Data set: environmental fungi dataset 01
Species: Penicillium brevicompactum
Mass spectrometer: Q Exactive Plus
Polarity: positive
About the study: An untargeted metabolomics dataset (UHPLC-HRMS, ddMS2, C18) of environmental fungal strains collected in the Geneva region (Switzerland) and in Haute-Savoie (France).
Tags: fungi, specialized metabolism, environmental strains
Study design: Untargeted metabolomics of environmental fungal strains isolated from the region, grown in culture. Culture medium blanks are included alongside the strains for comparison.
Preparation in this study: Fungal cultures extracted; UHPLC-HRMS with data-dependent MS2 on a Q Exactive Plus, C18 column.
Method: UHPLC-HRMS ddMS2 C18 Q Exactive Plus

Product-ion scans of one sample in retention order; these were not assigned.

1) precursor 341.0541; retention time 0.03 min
mz,intensity
91.0580,100
341.0543,37
73.0475,33
285.0097,29
268.9793,15
324.9859,2
61.0113,2
285.0401,2
303.0202,2
105.0734,2
93.0373,1
269.0056,1
266.9999,1
95.0164,1
254.9621,1
79.0217,1
217.0902,1

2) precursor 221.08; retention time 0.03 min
mz,intensity
91.0580,100
73.0475,52
167.0553,16
169.0350,10
181.0712,10
195.0868,5
149.0451,5
193.1587,4
93.0369,2
151.0245,2
57.0706,2
109.1016,2
75.0266,2
109.0682,2
137.0959,1
111.0809,1
163.0586,1
79.0213,1
100.0208,1
175.1491,1
81.0700,1

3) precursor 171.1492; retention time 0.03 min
mz,intensity
171.1493,100
72.0452,57
89.0716,56
83.0863,19
55.0551,13
69.0707,5
97.1017,2
86.0425,1
69.0671,1

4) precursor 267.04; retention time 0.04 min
mz,intensity
91.0580,100
73.0477,48
229.0023,36
252.9837,16
227.0228,13
223.0276,12
240.9468,11
92.0189,6

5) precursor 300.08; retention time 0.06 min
mz,intensity
269.9970,100
286.0293,50
91.0581,48
284.0513,37
73.0477,28
92.0574,16
268.9966,16
93.0548,14
74.0471,12
228.0408,12
267.9978,11
230.0197,6
227.0414,6
226.0443,6
285.0293,5
75.0443,5
288.0073,4
229.0180,3
74.0510,3
61.0113,3
59.8922,3
166.0712,3

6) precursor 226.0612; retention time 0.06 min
mz,intensity
226.0627,100
212.0087,37
210.0316,13
210.0114,10
91.0577,4
73.0476,4
211.0085,3
74.0470,3
92.0574,3

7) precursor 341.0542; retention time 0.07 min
mz,intensity
91.0581,100
341.0549,45
73.0476,40
285.0101,31
268.9783,20
303.0203,4
324.9856,4
105.0734,2
62.9905,2
61.0112,2
75.0270,2
79.0217,1
267.0005,1
290.1479,1
265.2598,1
299.0615,1
270.9940,1

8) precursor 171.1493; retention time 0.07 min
mz,intensity
171.1494,100
89.0716,61
72.0452,55
83.0862,15
69.0707,8
55.0550,8
97.0652,1
135.1168,1
97.1019,1
57.0708,1

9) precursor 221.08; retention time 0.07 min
mz,intensity
91.0581,100
73.0476,50
167.0556,17
181.0710,13
169.0346,12
195.0867,5
149.0452,3
193.1586,2
57.0707,2
151.0243,2
93.0370,2
75.0271,1
105.0731,1
61.0113,1
137.0963,1
165.0906,1
197.0666,1
109.1012,1
177.0753,1

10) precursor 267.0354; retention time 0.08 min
mz,intensity
91.0580,100
73.0476,81
227.0219,32
229.0018,28
223.0273,13
267.0325,11
252.9832,10
240.9468,9
225.0432,9
124.8691,6

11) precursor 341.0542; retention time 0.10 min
mz,intensity
91.0580,100
341.0549,51
73.0476,46
285.0093,28
268.9789,18
324.9864,6
303.0185,2
105.0737,2
79.0217,2
85.1018,2
299.0607,2
75.0270,2
269.0092,2
93.0374,2
61.0113,2
254.9632,1
62.9906,1
282.7145,1

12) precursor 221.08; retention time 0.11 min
mz,intensity
91.0581,100
73.0476,44
167.0558,15
169.0347,11
181.0711,10
149.0449,6
195.0869,5
75.0269,3
57.0709,3
151.0244,3
61.0113,2
207.0318,2
109.1016,1
111.0808,1
193.1592,1

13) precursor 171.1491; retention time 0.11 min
mz,intensity
171.1494,100
72.0452,63
89.0716,63
83.0862,21
55.0551,15
69.0706,7
97.0657,2
57.0710,1
65.0395,1
95.0856,1
119.9213,1
74.9752,1
135.1168,1
115.9314,1

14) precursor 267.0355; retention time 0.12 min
mz,intensity
91.0581,100
73.0476,77
229.0016,33
227.0226,29
252.9839,28
223.0273,24
243.0175,15
240.9469,13
225.0435,12
116.0529,7
130.9432,7
77.1043,6

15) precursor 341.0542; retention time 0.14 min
mz,intensity
91.0580,100
341.0547,72
73.0476,37
285.0102,35
268.9790,20
324.9889,4
93.0371,3
284.9813,3
303.0200,3
299.0621,2
61.0113,2
108.0497,1

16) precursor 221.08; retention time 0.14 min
mz,intensity
91.0580,100
73.0475,44
167.0557,17
169.0347,14
181.0715,13
149.0452,6
195.0870,5
193.1590,2
177.0750,2
109.1014,2
197.0664,2
165.0909,2
105.0732,1
93.0372,1
61.0111,1
163.0601,1
57.0707,1
70.0472,1
62.0096,1

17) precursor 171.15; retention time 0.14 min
mz,intensity
171.1493,100
72.0452,65
89.0716,59
83.0862,21
55.0551,16
69.0706,7
81.0704,2
163.9473,2
153.0931,2
72.9056,2
160.8777,2
72.8826,1

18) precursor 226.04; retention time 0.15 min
mz,intensity
226.0429,100
212.0090,23
210.0301,7
210.0115,5
211.0093,4
91.0577,3
92.0569,2
208.0336,1
170.0355,1
93.0549,1
73.0475,1
74.0510,1
57.9163,1
167.9465,1

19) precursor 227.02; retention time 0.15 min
mz,intensity
213.0079,100
211.0088,35
93.0545,19
91.0577,16
149.1311,15
113.1459,14
156.1074,14

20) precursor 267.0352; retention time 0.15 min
mz,intensity
91.0581,100
73.0476,70
227.0224,25
229.0013,21
252.9849,15
136.9409,12
223.0271,11
154.1447,10

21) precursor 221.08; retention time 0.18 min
mz,intensity
91.0581,100
73.0476,50
167.0558,13
169.0351,10
181.0712,9
195.0872,6
149.0449,4
193.1582,2
111.0809,2
105.0733,2
163.0611,1
93.0374,1
197.0670,1
57.0707,1
75.0268,1
151.0239,1

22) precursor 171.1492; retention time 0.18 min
mz,intensity
171.1494,100
72.0452,64
89.0716,61
83.0862,18
55.0552,12
65.9833,10
69.0706,5
71.0498,2
93.0582,2
109.1025,2
111.0447,1
148.8540,1
109.1100,1

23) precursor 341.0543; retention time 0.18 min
mz,intensity
91.0580,100
341.0547,41
73.0476,39
285.0096,30
268.9781,18
324.9878,7
299.0634,4
61.0114,2
62.9906,2
270.9954,2
254.9629,1
79.0221,1
303.0216,1
93.0374,1
105.0733,1
332.9410,1

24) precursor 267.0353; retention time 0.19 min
mz,intensity
91.0580,100
73.0476,59
227.0223,37
252.9839,31
229.0021,24
267.0342,22
225.0430,21
240.9482,14
211.0275,13
223.0269,8
243.0180,7
240.8532,6

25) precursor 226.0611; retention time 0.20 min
mz,intensity
226.0624,100
212.0095,28
210.0306,10
91.0579,7
92.0573,6
210.0111,6
73.0473,3
93.0546,3
74.0470,2
195.9805,2
211.0099,2
77.9441,1

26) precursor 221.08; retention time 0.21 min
mz,intensity
91.0581,100
73.0476,56
167.0558,14
169.0346,12
181.0712,10
195.0874,6
149.0455,5
151.0248,2
193.1589,2
75.0267,2
57.0708,2
111.0808,2
207.0321,1
105.0741,1
69.0706,1
62.9085,1
121.0667,1
186.7818,1
190.7921,1

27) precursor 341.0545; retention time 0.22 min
mz,intensity
91.0580,100
341.0547,49
73.0476,39
285.0100,30
268.9778,21
324.9884,5
303.0208,3
61.0112,2
62.9904,2
105.0733,2
310.0288,1
79.0217,1

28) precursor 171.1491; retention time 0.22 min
mz,intensity
171.1494,100
72.0452,81
89.0716,70
83.0863,21
55.0551,19
53.9399,7
147.9688,7
69.0705,6
112.9671,6
72.9378,4
71.9411,2
97.1016,2
165.9789,2
89.9517,2
103.9400,2
70.9427,1
81.0702,1
113.9644,1
88.9529,1
107.0857,1
135.1173,1
111.0446,1
130.9769,1
53.8950,1
111.0806,1
92.9588,1

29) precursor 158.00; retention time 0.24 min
mz,intensity
125.0028,100
97.0081,46
106.9924,28
78.9977,15
139.0182,5
158.0030,3
111.9686,2
148.0188,2
111.0237,2
121.0079,1
129.9787,1

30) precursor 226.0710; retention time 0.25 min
mz,intensity
208.0606,100
180.0656,62
163.0390,28
209.1285,17
135.0442,15
162.0550,13
209.0445,12
125.0712,6
226.0699,5
70.0659,5
190.0500,5
191.0341,5
181.0496,4
84.0814,3
137.0597,3
152.0710,3
134.0602,3
130.0501,2
165.0550,2
107.0495,2
167.0338,2
165.0420,2
97.0289,1
166.0501,1
68.9982,1
154.0738,1
164.0706,1
91.0549,1
181.1342,1
212.0100,1

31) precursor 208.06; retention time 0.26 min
mz,intensity
180.0656,100
208.0605,89
86.0607,79
163.0389,33
135.0442,19
162.0550,19
144.0657,14
190.0501,6
98.0606,5
152.0706,4
191.0332,4
137.0600,4
180.0379,3
166.0509,3
134.0602,3
165.0421,3
107.0492,3
70.0660,2
165.0548,2
56.0503,1
148.0426,1
120.0446,1
68.9979,1

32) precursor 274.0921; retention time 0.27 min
mz,intensity
130.0501,100
97.0290,91
238.0711,88
84.0451,43
256.0816,40
226.0710,30
274.0925,19
192.0654,19
142.0501,19
109.0289,17
164.0705,11
114.0554,11
70.0659,10
154.0499,10
127.0392,7
68.0504,6
81.0343,5
210.0759,4
126.0549,4
72.0815,3
147.0442,2
108.0447,2
69.0342,2
55.0187,1
175.1193,1
96.0449,1
136.0762,1
180.0649,1
245.9460,1

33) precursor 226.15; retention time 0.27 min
mz,intensity
208.0606,100
180.0656,57
209.1286,43
163.0390,29
125.0712,16
135.0442,14
162.0550,13
209.0445,12
70.0659,11
84.0815,8
191.0336,5
190.0497,4
152.0706,4
181.0498,4
137.0598,3
154.0736,3
181.1335,2
134.0603,2
130.0497,2
165.0420,2
97.0288,2
166.0501,1
84.0452,1
107.0495,1
165.0549,1
212.0087,1
167.0341,1

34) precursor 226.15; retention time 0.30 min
mz,intensity
209.1286,100
208.0606,37
125.0712,32
70.0659,25
180.0656,19
84.0815,15
163.0391,9
154.0737,7
162.0548,5
181.1339,4
209.0448,4
135.0442,4
153.0661,3
112.0762,3
129.1025,2
190.0499,2
98.0606,2
208.0314,2
212.0093,1
152.0705,1
191.0339,1
97.0765,1
137.0595,1
110.0715,1
181.0501,1

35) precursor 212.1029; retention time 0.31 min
mz,intensity
195.0766,100
125.0712,47
212.1042,35
153.0660,8
70.0659,8
166.0976,7
184.1083,3
138.1024,2
110.0607,1
194.0815,1
69.0704,1
84.0812,1
86.0969,1

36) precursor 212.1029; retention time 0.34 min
mz,intensity
195.0766,100
125.0712,50
212.1034,45
166.0976,17
70.0659,10
153.0659,9
138.1026,4
184.1077,2
84.0812,1
86.0969,1
121.0764,1

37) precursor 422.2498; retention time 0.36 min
mz,intensity
422.2506,100
84.0815,56
241.1549,30
338.2076,29
82.0658,27
404.2416,12
81.0341,12
195.1492,7
386.2292,5
368.2183,5
321.1833,4
260.1969,4
86.0972,4
243.1706,4
225.1240,4
56.0503,3
96.0815,3
338.1719,2
228.1235,2
129.1024,2
66.8990,2
66.9021,2
110.0607,1
70.0659,1
69.0342,1
96.0448,1
179.1184,1
136.0620,1
128.0708,1
207.1133,1
387.2148,1
210.1125,1
99.0447,1
164.1074,1
235.8676,1
67.0550,1

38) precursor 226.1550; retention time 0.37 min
mz,intensity
226.1550,100
209.1286,98
125.0712,32
70.0659,21
84.0815,15
154.0738,7
208.0604,5
181.1336,4
112.0761,3
180.0656,2
153.0664,1
98.0604,1
212.0091,1
163.0390,1
129.1021,1

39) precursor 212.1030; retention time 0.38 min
mz,intensity
195.0765,100
212.1033,71
125.0712,51
166.0976,25
70.0659,11
153.0658,9
138.1026,7
184.1078,4
86.0972,2
69.0708,2
84.0814,2
194.0817,1
96.0813,1
121.0763,1
126.0552,1
108.0447,1
120.0809,1

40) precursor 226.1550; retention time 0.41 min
mz,intensity
226.1550,100
209.1285,99
125.0712,31
70.0659,23
84.0814,14
154.0735,8
208.0607,6
181.1338,5
180.0647,3
112.0761,2
98.0606,2
153.0660,2
129.1026,1
136.1122,1
